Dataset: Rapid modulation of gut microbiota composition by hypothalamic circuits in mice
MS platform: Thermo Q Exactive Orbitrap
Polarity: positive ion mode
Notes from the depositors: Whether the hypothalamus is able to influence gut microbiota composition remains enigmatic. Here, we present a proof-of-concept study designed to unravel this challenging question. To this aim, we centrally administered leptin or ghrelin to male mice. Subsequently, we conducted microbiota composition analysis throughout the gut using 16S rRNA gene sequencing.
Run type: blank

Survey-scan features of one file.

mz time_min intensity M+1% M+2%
175.1104 12.36 6.4e4 - -
321.8841 12.36 5.0e4 - -
328.9190 12.36 4.4e4 - -
426.3210 12.36 4.1e4 - -
301.8999 12.36 3.8e4 - -
372.8812 12.36 3.6e4 - -
217.1546 12.36 3.6e4 - -
192.1019 12.36 3.4e4 - -
171.0763 12.36 3.3e4 - -
369.8871 12.36 3.0e4 - -
348.3103 12.36 2.8e4 - -
283.9703 12.36 2.4e4 - -
195.1129 12.36 2.3e4 - -
65.0262 12.36 2.1e4 - -
222.1123 12.36 2.0e4 - -
184.1081 12.41 2.6e4 - -
133.0608 12.41 2.6e4 - -
480.3677 12.41 2.5e4 - -
91.0883 12.41 2.2e4 - -
260.9315 12.47 9.9e4 - -
148.9353 12.47 8.7e4 - -
374.9558 12.47 6.2e4 - -
150.9323 12.47 3.5e4 - -
347.9366 12.47 3.1e4 - -
389.8711 12.47 2.9e4 - -
294.8651 12.47 2.7e4 - -
305.9523 12.47 2.6e4 - -
186.0873 12.47 2.3e4 - -
226.1647 12.47 2.2e4 - -
84.0574 12.52 4.7e5 - -
74.0601 12.52 3.8e5 - -
83.0402 12.52 1.8e5 - -
82.0527 12.52 7.7e4 - -
259.9153 12.52 3.4e4 - -
388.3051 12.52 2.2e4 - -
638.5703 12.57 2.8e4 - -
154.0611 12.57 2.6e4 - -
94.0526 12.68 5.1e5 - -
76.0394 12.68 3.8e5 - -
129.1022 12.68 2.7e5 - -
83.0707 12.68 3.0e4 - -
156.1018 12.68 2.9e4 - -
83.0734 12.68 2.5e4 - -
211.9464 12.68 2.4e4 - -
228.0073 12.84 2.9e4 - -
115.0502 12.84 2.4e4 - -
89.0685 12.90 2.7e5 - -
191.9281 12.90 4.6e4 - -
114.0622 12.90 4.4e4 - -
168.1130 12.90 2.4e4 - -
227.1388 12.90 2.1e4 - -
114.1277 12.90 2.0e4 - -
163.0613 12.90 2.0e4 - -
84.0574 12.95 4.5e5 - -
123.0553 12.95 4.0e5 - -
121.9744 12.95 1.4e5 - -
182.1539 12.95 1.9e4 - -
110.0201 13.00 9.6e4 - -
123.9715 13.00 4.6e4 - -
348.0698 13.00 3.1e4 - -
299.1825 13.00 3.0e4 - -
68.0451 13.00 2.8e4 - -
136.1121 13.00 2.3e4 - -
105.1103 13.00 2.1e4 - -
214.1184 13.06 2.2e4 - -
179.1035 13.11 7.5e4 - -
84.0627 13.11 3.4e4 - -
165.9254 13.16 2.5e5 - -
209.9459 13.16 1.7e5 - -
167.9224 13.16 7.6e4 - -
236.9068 13.16 5.4e4 - -
64.0180 13.16 3.4e4 - -
277.9098 13.16 2.8e4 - -
138.0549 13.16 2.3e4 - -
180.0217 13.16 2.2e4 - -
84.0574 13.22 4.6e5 - -
83.0402 13.22 1.7e5 - -
114.0704 13.22 9.7e4 - -
74.0713 13.22 7.6e4 - -
223.8839 13.22 4.5e4 - -
179.1178 13.22 3.8e4 - -
189.1020 13.22 2.4e4 - -
180.1382 13.22 2.2e4 - -
156.1132 13.22 2.2e4 - -
195.9934 13.22 2.2e4 - -
144.1383 13.22 1.8e4 - -
83.0805 13.38 1.6e5 - -
250.9723 13.38 5.8e4 - -
85.0761 13.38 2.1e4 - -
212.1391 13.38 2.0e4 - -
121.0648 13.43 4.5e5 - -
102.0550 13.43 4.4e5 - -
125.0710 13.43 4.3e5 - -
62.0603 13.43 4.2e5 - -
111.0553 13.43 4.2e5 - -
126.0549 13.43 4.0e5 - -
93.0650 13.43 3.9e5 - -
86.0964 13.43 3.6e5 - -
146.0812 13.43 3.5e5 - -
130.0499 13.43 3.4e5 - -
144.1020 13.43 2.7e5 - -
91.0520 13.43 2.7e5 - -
162.0760 13.43 2.4e5 - -
189.1233 13.43 2.2e5 - -
147.1152 13.43 2.2e5 - -
187.1077 13.43 2.1e5 - -
129.1046 13.43 2.1e5 - -
134.0811 13.43 2.0e5 - -
147.0762 13.43 2.0e5 - -
215.1389 13.43 2.0e5 - -
128.0706 13.43 1.9e5 - -
161.0920 13.43 1.9e5 - -
148.0968 13.43 1.8e5 - -
201.1233 13.43 1.8e5 - -
75.0571 13.43 1.8e5 - -
144.0655 13.43 1.7e5 - -
177.1021 13.43 1.7e5 - -
138.1157 13.43 1.7e5 - -
129.0916 13.43 1.7e5 - -
229.1544 13.43 1.7e5 - -
136.0757 13.43 1.7e5 - -
203.1390 13.43 1.6e5 - -
173.0920 13.43 1.6e5 - -
141.0658 13.43 1.5e5 - -
228.1956 13.43 1.4e5 - -
112.0869 13.43 1.4e5 - -
180.0871 13.43 1.3e5 - -
114.0621 13.43 1.3e5 - -
114.0626 13.43 1.3e5 - -
131.1179 13.43 1.3e5 - -
114.0705 13.43 1.2e5 - -
153.0657 13.43 1.2e5 - -
175.1076 13.43 1.2e5 - -
222.1486 13.43 1.1e5 - -
292.2267 13.43 1.1e5 - -
147.1127 13.43 1.0e5 - -
210.1123 13.43 1.0e5 - -
77.0364 13.43 1.0e5 - -
111.0441 13.43 9.8e4 - -
213.1232 13.43 9.4e4 - -
217.1545 13.43 9.4e4 - -
144.0808 13.43 9.1e4 - -
192.0767 13.43 9.1e4 - -
155.0814 13.43 8.8e4 - -
160.1332 13.43 8.7e4 - -
86.0712 13.43 8.7e4 - -
152.0585 13.43 8.7e4 - -
161.1072 13.43 8.5e4 - -
158.1176 13.43 8.4e4 - -
92.1102 13.43 7.8e4 - -
181.0719 13.43 7.7e4 - -
180.1018 13.43 7.7e4 - -
160.0968 13.43 7.6e4 - -
175.1103 13.43 7.4e4 - -
199.1077 13.43 7.4e4 - -
103.0866 13.43 7.2e4 - -
158.0679 13.43 6.8e4 - -
158.0811 13.43 6.0e4 - -
140.0705 13.43 5.7e4 - -
202.1801 13.43 5.6e4 - -
152.0541 13.43 5.5e4 - -
196.0967 13.43 5.3e4 - -
123.0997 13.43 5.0e4 - -
192.1018 13.43 4.9e4 - -
216.1957 13.43 4.4e4 - -
225.1233 13.43 4.4e4 - -
181.0971 13.43 4.3e4 - -
183.1128 13.43 4.3e4 - -
172.1331 13.43 4.3e4 - -
205.0971 13.43 4.2e4 - -
109.0761 13.43 4.2e4 - -
73.0761 13.43 4.1e4 - -
244.1906 13.43 4.1e4 - -
159.1127 13.43 4.0e4 - -
140.1070 13.43 4.0e4 - -
154.0862 13.43 3.5e4 - -
211.1077 13.43 3.4e4 - -
149.0710 13.43 3.4e4 - -
114.0991 13.43 3.3e4 - -
230.1860 13.43 3.0e4 - -
294.2271 13.43 3.0e4 - -
172.0968 13.43 2.7e4 - -
174.1489 13.43 2.7e4 - -
226.1647 13.43 2.6e4 - -
168.1131 13.43 2.5e4 - -
158.0925 13.43 2.3e4 - -
258.1099 13.49 2.4e5 - -
135.0028 13.49 9.0e4 - -
82.0526 13.49 7.7e4 - -
280.0919 13.49 5.7e4 - -
96.0637 13.54 3.9e5 - -
250.9028 13.54 1.3e5 - -
266.8766 13.54 4.7e4 - -
348.3104 13.54 2.9e4 - -
294.8652 13.54 2.7e4 - -
68.0452 13.54 2.6e4 - -
198.1236 13.54 2.2e4 - -
138.9064 13.54 2.2e4 - -
135.0791 13.54 2.0e4 - -
138.0581 13.59 5.6e4 - -
400.3204 13.59 3.4e4 - -
223.9616 13.59 3.1e4 - -
362.8989 13.59 3.1e4 - -
106.9506 13.59 2.8e4 - -
311.8554 13.59 1.6e4 - -
308.8612 13.65 2.9e4 - -
372.2891 13.65 2.4e4 - -
183.9747 13.65 2.2e4 - -
95.0634 13.70 4.9e4 - -
65.0262 13.70 1.8e4 - -
225.8809 13.75 3.5e4 - -
438.3208 13.75 2.6e4 - -
155.9739 13.75 2.2e4 - -
134.1176 13.75 1.9e4 - -
192.9444 13.81 4.4e5 - -
74.0601 13.81 4.0e5 - -
277.9217 13.81 1.2e5 - -
82.0527 13.81 8.2e4 - -
335.8801 13.81 4.7e4 - -
132.9872 13.81 2.7e4 - -
235.9097 13.81 2.0e4 - -
154.1227 13.81 2.0e4 - -
193.9738 13.81 1.8e4 - -
192.1382 13.81 1.8e4 - -
90.0684 13.81 1.5e4 - -
123.0552 13.86 4.9e5 - -
183.0878 13.86 1.9e4 - -
72.0445 13.92 3.2e4 - -
158.0812 13.92 2.8e4 - -
156.1131 13.92 2.3e4 - -
81.0504 13.97 2.4e4 - -
134.9664 13.97 2.0e4 - -
83.0709 14.02 2.3e4 - -
424.3055 14.08 2.2e4 - -
170.0812 14.08 2.1e4 - -
231.1702 14.18 4.1e4 - -
160.0756 14.18 3.1e4 - -
224.1279 14.18 3.1e4 - -
132.0966 14.18 2.9e4 - -
126.1277 14.18 2.5e4 - -
214.1184 14.18 2.2e4 - -
83.0405 14.24 1.4e5 - -
196.0039 14.24 2.8e4 - -
121.0688 14.24 2.5e4 - -
81.0252 14.29 4.9e4 - -
172.0967 14.29 2.4e4 - -
74.0601 14.34 4.5e5 - -
224.0116 14.34 1.5e5 - -
114.0622 14.34 6.8e4 - -
90.0942 14.34 3.3e4 - -
215.9796 14.34 2.6e4 - -
251.1850 14.34 2.0e4 - -
293.8956 14.40 5.6e4 - -
240.9436 14.40 4.5e4 - -
438.3207 14.40 2.6e4 - -
211.9463 14.40 2.3e4 - -
145.1083 14.40 2.2e4 - -
168.1131 14.40 2.1e4 - -
132.9872 14.40 2.1e4 - -
95.0851 14.40 1.9e4 - -
83.0804 14.45 1.5e5 - -
139.9879 14.45 9.6e4 - -
257.9337 14.45 2.1e4 - -
123.0553 14.56 4.7e5 - -
181.9882 14.56 1.2e5 - -
252.8998 14.56 4.4e4 - -
141.9833 14.56 4.0e4 - -
199.9171 14.56 3.8e4 - -
205.0971 14.56 2.8e4 - -
480.3676 14.56 2.7e4 - -
222.1124 14.56 2.2e4 - -
311.9135 14.56 2.2e4 - -
158.0811 14.56 1.9e4 - -
123.9408 14.61 2.7e5 - -
208.9183 14.61 1.3e5 - -
181.8993 14.61 5.3e4 - -
181.0144 14.61 4.8e4 - -
217.1545 14.61 4.0e4 - -
90.0941 14.61 3.7e4 - -
241.1544 14.61 3.6e4 - -
299.1825 14.61 3.1e4 - -
196.0968 14.61 3.0e4 - -
171.1127 14.61 2.8e4 - -
232.9118 14.61 2.2e4 - -
202.1549 14.61 1.7e4 - -
227.9254 14.66 5.2e4 - -
96.9218 14.66 4.1e4 - -
81.0260 14.66 3.5e4 - -
227.1388 14.66 3.2e4 - -
164.9300 14.66 2.9e4 - -
114.0723 14.66 2.3e4 - -
154.0862 14.66 2.2e4 - -
180.0218 14.66 1.9e4 - -
74.0601 14.72 5.1e5 - -
115.0695 14.72 4.9e5 - -
72.0809 14.72 4.6e5 4 -
91.0583 14.72 3.7e5 - -
70.0653 14.72 1.5e5 - -
162.0760 14.72 1.4e5 - -
121.0810 14.72 1.2e5 - -
138.1157 14.72 1.1e5 - -
142.9481 14.72 1.1e5 - -
133.0317 14.72 1.0e5 - -
147.1127 14.72 8.3e4 - -
152.0541 14.72 8.3e4 - -
180.0871 14.72 7.4e4 - -
117.0658 14.72 6.6e4 - -
142.0863 14.72 6.4e4 - -
175.1104 14.72 5.9e4 - -
158.0679 14.72 5.0e4 - -
227.1253 14.72 4.5e4 - -
226.9360 14.72 4.4e4 - -
92.1103 14.72 4.2e4 - -
110.0270 14.72 3.9e4 - -
179.1541 14.72 3.3e4 - -
208.9490 14.72 2.9e4 - -
209.1384 14.72 2.7e4 - -
183.1127 14.72 2.3e4 - -
157.0059 14.72 2.2e4 - -
121.0841 14.77 2.8e4 - -
426.3207 14.77 2.7e4 - -
174.1489 14.77 2.6e4 - -
355.3394 14.77 2.4e4 - -
172.9563 14.82 7.2e4 - -
183.9746 14.82 2.6e4 - -
115.1229 14.82 2.2e4 - -
157.1335 14.82 2.1e4 - -
139.9146 14.88 2.9e4 - -
133.0607 14.88 2.5e4 - -
308.8611 14.88 2.3e4 - -
76.0393 14.93 4.0e5 - -
206.0552 14.98 1.6e5 - -
199.9753 14.98 1.4e5 - -
241.0017 14.98 9.1e4 - -
213.9828 14.98 8.3e4 - -
291.0325 14.98 5.1e4 - -
201.9757 14.98 4.4e4 - -
267.9625 14.98 4.1e4 - -
230.9148 14.98 3.3e4 - -
106.9506 14.98 2.7e4 - -
184.1080 14.98 2.6e4 - -
200.9964 14.98 2.6e4 - -
190.1073 14.98 2.3e4 - -
211.1916 14.98 1.9e4 - -
184.0733 15.04 4.6e5 7 -
84.0807 15.04 3.2e5 8 -
81.0473 15.04 1.2e5 - -
142.9385 15.04 7.8e4 - -
96.0574 15.04 5.0e4 - -
243.0020 15.04 3.0e4 - -
83.0712 15.04 2.6e4 - -
182.1539 15.04 2.4e4 - -
195.1492 15.04 2.1e4 - -
225.1231 15.09 2.2e4 - -
81.0642 15.14 5.3e4 - -
360.9226 15.14 5.1e4 - -
330.9645 15.14 4.0e4 - -
399.9685 15.14 3.9e4 - -
409.9235 15.14 3.7e4 - -
377.9859 15.14 3.7e4 - -
212.1393 15.14 2.4e4 - -
113.1073 15.14 2.3e4 - -
126.1277 15.14 2.1e4 - -
293.0088 15.20 4.8e5 - -
123.0552 15.20 4.7e5 - -
74.0601 15.20 4.4e5 - -
251.0408 15.20 3.5e5 - -
271.0269 15.20 2.7e5 - -
248.0418 15.20 2.2e5 - -
314.9906 15.20 2.0e5 - -
343.9908 15.20 1.3e5 - -
308.9827 15.20 8.6e4 - -
365.9726 15.20 8.2e4 - -
541.0477 15.20 7.9e4 - -
250.0443 15.20 7.0e4 - -
338.9408 15.20 5.4e4 - -
382.9046 15.20 4.8e4 - -
295.0045 15.20 4.7e4 - -
137.1073 15.20 2.6e4 - -
438.3205 15.20 2.0e4 - -
126.0341 15.25 2.4e5 - -
312.0407 15.25 3.1e4 - -
196.1081 15.25 2.3e4 - -
114.0718 15.25 2.3e4 - -
76.0394 15.30 4.1e5 - -
83.0397 15.30 1.4e5 - -
81.0418 15.30 1.0e5 - -
424.3051 15.30 2.3e4 - -
330.2785 15.30 2.3e4 - -
146.0964 15.30 2.1e4 - -
128.1433 15.30 1.9e4 - -
155.0687 15.36 2.2e4 - -
160.0757 15.36 2.2e4 - -
74.0601 15.41 4.1e5 - -
183.9651 15.41 5.1e4 - -
164.9205 15.41 4.7e4 - -
95.0240 15.41 3.7e4 - -
179.1178 15.41 2.5e4 - -
144.1383 15.41 2.5e4 - -
208.1331 15.41 2.2e4 - -
